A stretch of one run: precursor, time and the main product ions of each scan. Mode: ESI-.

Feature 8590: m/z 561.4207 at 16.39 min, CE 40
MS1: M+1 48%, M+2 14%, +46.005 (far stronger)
-----
67.9729 / 10
78.9297 / 10
79.9410 / 9
159.1249 / 9
243.2154 / 17
288.3586 / 10
317.1980 / 11
352.9880 / 9
561.4220 / 100
-----

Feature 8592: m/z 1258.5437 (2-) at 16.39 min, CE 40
-----
272.0786 / 13
290.0891 / 37
302.2994 / 51
313.8657 / 12
421.0434 / 12
623.1923 / 14
710.6893 / 12
934.3381 / 14
1249.5330 / 25
1250.0374 / 29
1258.5309 / 100
1601.7745 / 13
1892.8844 / 15
1893.8102 / 13
-----

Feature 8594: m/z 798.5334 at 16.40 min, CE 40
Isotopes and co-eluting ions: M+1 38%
-----
78.9592 / 69
152.9975 / 45
243.0435 / 47
283.2658 / 100
303.2313 / 47
417.1043 / 49
798.5223 / 98
-----

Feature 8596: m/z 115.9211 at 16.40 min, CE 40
-----
99.9261 / 40
100.9263 / 1
115.9210 / 100
-----

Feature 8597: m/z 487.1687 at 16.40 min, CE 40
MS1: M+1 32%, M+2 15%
-----
113.1191 / 7
231.8312 / 7
242.9461 / 8
302.2787 / 34
302.3195 / 14
423.1144 / 16
439.1080 / 8
455.1417 / 19
469.1594 / 8
487.1689 / 100
-----

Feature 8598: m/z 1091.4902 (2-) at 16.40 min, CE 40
-----
170.0469 / 3
290.0888 / 45
291.0931 / 5
302.2787 / 6
302.3206 / 4
346.0079 / 5
347.0090 / 4
637.1070 / 7
638.1053 / 9
765.5018 / 3
981.4540 / 3
1091.4891 / 100
1310.7021 / 5
1544.8604 / 6
1545.8838 / 3
1891.8850 / 6
1892.8839 / 16
1893.8822 / 11
-----

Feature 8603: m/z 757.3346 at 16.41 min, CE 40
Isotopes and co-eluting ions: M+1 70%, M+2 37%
-----
115.9210 / 100
130.9448 / 43
281.2504 / 16
371.9773 / 11
389.9453 / 13
-----

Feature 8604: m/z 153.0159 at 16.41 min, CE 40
-----
77.9130 / 2
78.9594 / 6
133.0097 / 100
134.0094 / 6
153.0160 / 16
-----

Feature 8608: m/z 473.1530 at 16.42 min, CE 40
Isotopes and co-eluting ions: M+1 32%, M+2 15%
-----
228.9308 / 23
270.9242 / 14
302.2643 / 8
302.2980 / 30
384.2333 / 8
423.1159 / 10
473.1520 / 100
-----

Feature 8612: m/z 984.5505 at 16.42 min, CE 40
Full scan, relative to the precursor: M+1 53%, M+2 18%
-----
87.0857 / 8
115.9211 / 100
116.9214 / 23
130.9445 / 22
302.2828 / 24
397.8537 / 9
440.2776 / 9
558.1653 / 10
601.8150 / 9
779.4539 / 11
964.1513 / 11
-----

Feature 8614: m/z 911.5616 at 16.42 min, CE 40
-----
78.9588 / 21
152.9980 / 21
196.2240 / 18
607.3720 / 56
743.3021 / 22
851.5815 / 57
911.5585 / 100
-----

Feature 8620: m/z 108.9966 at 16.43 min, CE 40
-----
60.9751 / 6
66.8986 / 3
76.9703 / 100
90.9858 / 4
94.9809 / 26
108.9966 / 28
-----

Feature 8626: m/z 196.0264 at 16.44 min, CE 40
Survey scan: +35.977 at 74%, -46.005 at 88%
-----
59.9306 / 31
132.0131 / 100
133.0098 / 94
156.9985 / 33
176.0205 / 73
-----

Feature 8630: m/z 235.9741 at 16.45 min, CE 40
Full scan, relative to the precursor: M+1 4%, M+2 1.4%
-----
59.0140 / 100
60.0174 / 3
191.9847 / 6
235.9745 / 5
-----

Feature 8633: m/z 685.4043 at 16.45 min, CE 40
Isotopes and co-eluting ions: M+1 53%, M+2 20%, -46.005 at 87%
-----
210.9561 / 9
267.8900 / 6
302.2896 / 10
363.1494 / 44
365.1287 / 12
381.1599 / 100
423.1148 / 14
441.1228 / 12
459.1347 / 6
625.3817 / 55
-----

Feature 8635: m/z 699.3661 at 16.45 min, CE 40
-----
78.9592 / 20
101.1269 / 6
151.8593 / 7
152.9966 / 12
255.2335 / 57
281.2490 / 100
302.2909 / 39
347.2133 / 6
363.1487 / 13
395.1754 / 23
423.1130 / 13
455.1393 / 20
472.7013 / 8
497.3857 / 7
535.8636 / 7
639.3934 / 16
699.3595 / 79
-----

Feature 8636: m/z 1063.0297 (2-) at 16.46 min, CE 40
-----
290.0886 / 100
302.2746 / 14
302.3140 / 13
537.1938 / 8
573.1318 / 10
574.1390 / 17
575.1368 / 8
581.1879 / 31
728.3073 / 17
729.3082 / 9
818.3585 / 8
917.4821 / 71
917.9797 / 69
1049.4973 / 15
1543.8508 / 15
1544.8729 / 83
1545.8667 / 55
1835.9413 / 8
-----

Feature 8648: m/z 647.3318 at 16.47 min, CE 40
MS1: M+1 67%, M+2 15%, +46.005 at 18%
-----
255.2343 / 27
282.7129 / 19
454.3835 / 21
478.1303 / 20
514.9257 / 20
542.2247 / 21
647.3315 / 100
-----

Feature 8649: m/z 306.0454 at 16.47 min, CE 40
-----
174.0240 / 72
175.0202 / 100
240.9612 / 54
291.8554 / 60
-----

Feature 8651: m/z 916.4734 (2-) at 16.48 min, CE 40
-----
126.0566 / 4
138.0563 / 2
140.0726 / 1
142.0515 / 4
150.0562 / 1
154.0513 / 4
168.0668 / 2
170.0468 / 2
229.2374 / 1
290.0888 / 22
291.0935 / 2
302.2991 / 1
308.2976 / 2
581.1879 / 2
894.9791 / 1
916.4736 / 100
1542.8595 / 13
1543.8582 / 10
-----

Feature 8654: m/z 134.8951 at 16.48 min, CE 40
-----
53.9736 / 1
93.0349 / 2
99.9263 / 6
120.9770 / 2
134.8951 / 100
-----

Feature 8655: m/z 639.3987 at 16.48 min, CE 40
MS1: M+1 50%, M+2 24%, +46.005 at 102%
-----
224.9715 / 5
302.2842 / 8
363.1494 / 33
379.1444 / 5
381.1622 / 3
395.1753 / 100
395.2347 / 4
607.3776 / 2
639.3989 / 27
-----

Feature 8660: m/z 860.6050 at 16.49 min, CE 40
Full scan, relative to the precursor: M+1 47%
-----
64.9179 / 16
78.9592 / 60
152.9956 / 21
154.8110 / 18
281.2503 / 100
287.7013 / 17
445.2777 / 16
564.8109 / 20
581.3809 / 17
693.0152 / 22
725.5148 / 25
773.5894 / 17
-----

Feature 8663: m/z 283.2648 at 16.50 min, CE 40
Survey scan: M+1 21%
-----
101.1314 / 1
283.2650 / 100
-----

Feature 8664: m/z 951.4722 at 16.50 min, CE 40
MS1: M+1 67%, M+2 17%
-----
78.9594 / 100
152.9965 / 22
203.8717 / 17
283.2644 / 46
302.2748 / 66
516.6245 / 18
951.4750 / 82
-----

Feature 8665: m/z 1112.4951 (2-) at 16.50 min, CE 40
-----
170.0460 / 9
172.9493 / 9
198.5856 / 8
290.0892 / 40
302.2976 / 36
313.9843 / 10
332.0988 / 9
335.3850 / 9
346.0090 / 9
680.8433 / 9
857.2435 / 11
888.1696 / 12
1082.5293 / 10
1094.5797 / 12
1112.4999 / 100
1304.6881 / 9
1779.7839 / 12
-----

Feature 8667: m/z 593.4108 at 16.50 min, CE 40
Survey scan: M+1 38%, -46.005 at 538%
-----
77.0613 / 41
156.9895 / 43
189.1483 / 44
202.9666 / 52
302.2714 / 100
302.3098 / 66
376.9896 / 46
407.3009 / 51
-----

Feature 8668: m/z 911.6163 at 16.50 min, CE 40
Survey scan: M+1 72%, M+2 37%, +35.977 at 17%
-----
101.8979 / 26
126.9437 / 27
219.2266 / 29
302.2690 / 67
302.3110 / 100
423.1172 / 39
607.3699 / 62
729.5189 / 27
851.5875 / 72
-----

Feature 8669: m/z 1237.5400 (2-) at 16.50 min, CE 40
-----
191.6641 / 12
217.2636 / 13
290.0911 / 39
302.3099 / 35
615.7303 / 12
1228.0297 / 28
1228.5353 / 30
1229.0337 / 29
1237.5400 / 100
1484.0570 / 17
-----

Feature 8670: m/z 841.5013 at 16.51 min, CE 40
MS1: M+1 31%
-----
71.9750 / 16
73.0807 / 19
78.9594 / 16
102.0619 / 16
302.2946 / 100
303.2334 / 40
327.2331 / 29
361.8671 / 16
758.1302 / 19
791.5548 / 19
-----

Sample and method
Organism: Mus musculus
Instrument: Thermo Q Exactive HF hybrid Orbitrap
Sample: genotype: wild type; strain: C57 (wild-type control for Shank3b); material: anterior cingulate cortex; sample source: Anterior Cingulate Cortex; chromatography: Reversed phase; Thermo Hypersil GOLD aQ (100 x 2.1mm,1.9um); treatment: WT
Data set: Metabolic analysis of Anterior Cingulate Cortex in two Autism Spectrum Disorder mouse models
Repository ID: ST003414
